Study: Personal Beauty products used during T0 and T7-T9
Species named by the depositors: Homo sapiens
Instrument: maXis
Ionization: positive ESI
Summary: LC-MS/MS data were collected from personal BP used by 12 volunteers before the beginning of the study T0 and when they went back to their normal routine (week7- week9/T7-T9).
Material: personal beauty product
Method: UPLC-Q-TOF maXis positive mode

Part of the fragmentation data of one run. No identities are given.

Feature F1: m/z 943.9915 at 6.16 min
168.035|19
226.955|26
273.040|22
286.987|26
310.282|31
334.075|33
371.165|26
376.909|31
467.141|23
560.815|28
568.686|22
608.646|20
635.820|18
710.906|35
711.637|31
722.598|28
760.616|33
768.614|24
768.686|19
779.177|23
782.132|23
784.447|33
785.076|28
787.908|28
800.497|36
802.765|24
804.947|19
823.513|30
826.739|19
846.612|27
850.619|24
859.001|16
886.627|19
889.441|21
922.983|30
943.995|100

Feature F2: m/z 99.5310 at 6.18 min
87.006|100
88.024|57
91.027|49
97.025|42

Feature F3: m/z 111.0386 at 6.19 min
87.005|38
88.025|100
90.007|32
97.029|67
98.926|6
99.014|68

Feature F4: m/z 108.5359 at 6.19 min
86.963|53
87.002|100
92.863|71
96.015|67
98.021|27

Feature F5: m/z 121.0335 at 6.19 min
77.011|26
79.016|55
88.024|100
88.066|5
90.995|7
91.084|11
97.029|28
102.031|19
102.971|24
111.041|22
116.001|20
119.027|19

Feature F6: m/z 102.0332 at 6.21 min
79.014|38
88.022|100
91.027|21
97.027|28
100.029|30

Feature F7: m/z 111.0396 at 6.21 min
79.024|83
87.003|99
88.023|100
90.006|74
90.955|19
97.028|72
99.013|94
99.933|19
100.110|68
106.019|85
111.040|74

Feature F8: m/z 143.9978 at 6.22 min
81.521|59
90.525|45
99.531|100
100.532|49
102.013|45
103.957|52

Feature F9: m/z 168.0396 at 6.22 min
84.959|100
125.082|46
144.004|44
150.066|68
151.009|59
164.039|50

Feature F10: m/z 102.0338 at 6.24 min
82.021|100
84.958|87
88.021|19
97.027|78

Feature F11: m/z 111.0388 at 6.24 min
87.003|100
88.013|76
97.023|83
99.012|83

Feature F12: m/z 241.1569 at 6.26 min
112.960|59
115.980|90
123.082|98
126.972|79
160.980|56
175.942|46
178.993|84
180.945|92
189.057|98
194.940|41
239.152|100

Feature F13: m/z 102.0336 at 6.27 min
78.953|50
79.018|100
84.960|94
88.023|66
97.030|31

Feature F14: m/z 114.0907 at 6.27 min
113.964|38
114.064|15
114.091|100

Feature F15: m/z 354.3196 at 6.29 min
114.078|40
125.924|37
159.057|45
167.009|49
225.049|30
255.059|45
256.968|55
277.940|48
291.087|26
296.310|37
299.057|74
329.285|25
331.238|39
331.302|100
354.325|30

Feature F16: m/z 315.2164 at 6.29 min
85.066|31
97.991|32
106.037|31
108.012|34
126.024|22
129.037|33
139.146|21
149.060|29
149.811|16
150.898|3
173.132|17
211.756|32
214.103|26
227.162|16
253.173|30
260.928|35
271.191|51
272.200|30
274.939|27
281.134|18
282.252|24
313.199|26
313.234|20
315.219|100

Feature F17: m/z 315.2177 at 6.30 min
98.103|23
127.111|15
129.052|26
149.062|27
198.994|15
212.982|20
232.885|20
251.894|10
262.936|16
263.241|18
271.186|64
281.931|15
290.999|5
291.976|16
296.265|16
297.125|16
299.167|23
300.872|25
315.217|100

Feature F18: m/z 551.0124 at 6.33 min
113.964|54
115.958|39
133.970|63
166.937|44
200.945|34
230.917|41
248.921|32
257.073|33
267.084|28
299.986|43
303.121|30
313.128|54
325.386|39
332.231|32
337.101|38
339.980|54
342.985|29
395.480|46
407.895|36
411.944|54
412.941|46
439.142|42
442.485|49
473.885|32
486.814|54
491.287|48
509.995|39
519.018|46
525.775|32
526.984|100
527.988|31
528.107|25
531.520|41
536.998|53
542.508|48
548.497|48

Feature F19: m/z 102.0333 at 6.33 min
79.015|48
80.018|64
80.034|52
84.959|49
88.024|100
91.025|63
97.030|62

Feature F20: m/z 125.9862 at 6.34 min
84.958|89
88.906|89
96.045|83
116.031|100

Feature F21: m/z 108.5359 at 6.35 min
85.365|13
87.003|11
97.515|32
98.512|100

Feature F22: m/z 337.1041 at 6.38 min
142.935|50
151.061|49
179.062|50
212.987|27
273.073|42
281.134|45
288.123|48
290.158|49
292.126|41
293.177|91
294.183|56
295.182|41
295.981|43
307.086|38
316.087|46
321.040|45
337.105|100

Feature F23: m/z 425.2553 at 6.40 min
99.047|7
149.108|8
155.058|8
173.169|11
181.095|9
189.919|8
198.991|8
237.113|14
253.111|7
255.132|10
262.149|7
265.143|18
271.189|34
271.230|14
272.195|15
283.154|9
290.163|100
290.212|9
290.307|10
291.162|14
292.156|9
293.153|9
297.365|9
299.136|8
299.168|24
299.212|8
299.246|10
299.674|17
300.169|19
310.674|8
323.313|10
327.154|9
328.146|19
341.231|7
355.145|8
373.148|8

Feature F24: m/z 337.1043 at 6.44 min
89.881|11
99.045|13
125.079|16
125.122|5
167.073|10
188.876|19
196.863|11
197.047|15
230.841|21
236.008|9
236.873|13
236.909|13
260.925|13
262.053|14
281.174|16
284.139|18
292.955|17
295.164|22
303.027|22
313.913|23
314.872|28
337.107|100

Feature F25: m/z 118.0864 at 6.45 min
100.025|26
118.086|100

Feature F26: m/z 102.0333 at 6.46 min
79.017|100
84.959|9
88.023|69
88.113|5
97.029|17
100.005|14
100.036|11

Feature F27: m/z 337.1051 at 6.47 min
208.006|61
236.084|56
265.083|64
265.164|62
271.086|72
275.159|62
277.059|82
283.154|46
296.152|61
297.097|51
311.191|82
313.206|83
313.836|44
314.026|51
331.207|39
335.133|72
335.202|44
337.103|100

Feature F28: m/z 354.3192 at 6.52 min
99.065|32
107.968|31
115.093|41
125.077|44
155.033|33
200.883|36
209.063|40
229.822|49
256.907|41
261.053|31
275.160|36
291.114|52
308.862|20
313.090|43
330.773|25
331.300|100
332.304|46
334.940|34

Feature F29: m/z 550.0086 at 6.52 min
184.004|32
267.036|56
292.836|33
301.141|39
313.808|31
371.391|50
372.008|38
377.894|37
409.953|35
432.945|36
433.950|21
445.758|27
451.953|34
454.887|40
454.916|25
455.018|26
456.249|31
465.844|34
471.292|27
471.379|19
473.989|41
484.320|34
500.322|34
507.283|41
518.992|26
524.855|27
525.999|37
526.993|100
527.029|34
527.495|46
527.999|50
532.020|30
532.933|39
538.524|35
547.371|27
547.441|37

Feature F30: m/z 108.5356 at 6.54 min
76.202|20
97.510|53
98.013|42
98.512|100
99.659|12
101.053|7

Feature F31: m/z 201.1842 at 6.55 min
101.950|46
103.939|28
114.954|39
128.946|32
131.100|25
135.940|39
143.930|26
143.992|40
145.998|20
156.990|35
158.960|26
159.969|100
160.991|19
176.972|40
177.981|24
178.998|26
180.005|41

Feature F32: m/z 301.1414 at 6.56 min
175.036|29
185.041|28
235.950|27
241.840|27
247.302|16
256.047|26
260.116|24
270.216|20
283.107|26
284.045|16
285.205|29
291.178|28
298.765|9
301.137|100

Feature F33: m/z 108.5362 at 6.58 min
86.941|43
97.515|35
97.737|11
98.512|100

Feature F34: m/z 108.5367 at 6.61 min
87.004|15
89.505|21
98.512|100
100.275|6

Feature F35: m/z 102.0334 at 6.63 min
75.011|14
79.017|17
88.023|100
89.024|14
91.025|2
97.030|11
99.901|5
100.031|9

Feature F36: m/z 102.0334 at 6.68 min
76.024|27
79.017|11
88.026|100
91.025|29
97.028|49

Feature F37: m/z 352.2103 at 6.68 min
75.025|17
83.019|15
93.102|12
99.063|12
107.053|19
152.936|17
155.032|35
195.947|11
238.058|13
279.310|16
287.112|8
288.137|11
291.111|19
293.171|100
294.174|14
295.346|4
300.896|11
308.831|9
313.875|15
327.880|11
331.222|11

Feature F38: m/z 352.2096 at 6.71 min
80.949|17
82.947|19
117.070|16
145.115|18
148.931|15
154.957|19
155.031|16
156.040|12
172.027|9
172.952|10
188.964|14
189.087|12
216.919|19
234.910|11
238.187|12
290.945|6
293.176|100
294.172|27
294.226|18
296.368|6
306.237|14
313.280|15
331.225|11
331.298|15

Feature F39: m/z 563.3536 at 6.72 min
125.028|2
155.032|19
156.027|3
160.991|6
207.021|3
216.919|3
224.253|7
226.845|4
231.213|4
235.870|4
248.978|5
288.215|3
292.932|4
293.172|100
293.975|4
294.174|13
295.180|4
295.865|3
295.910|3
304.056|4
307.954|3
311.180|6
313.016|4
334.214|4
368.252|4
375.952|3
401.082|3
452.067|3
486.014|4
498.998|4
499.482|3
510.526|4
540.495|4
542.147|3
561.126|4
561.390|3

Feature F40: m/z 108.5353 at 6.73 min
77.999|44
87.002|100
90.945|50
96.008|70
97.031|74
99.019|30
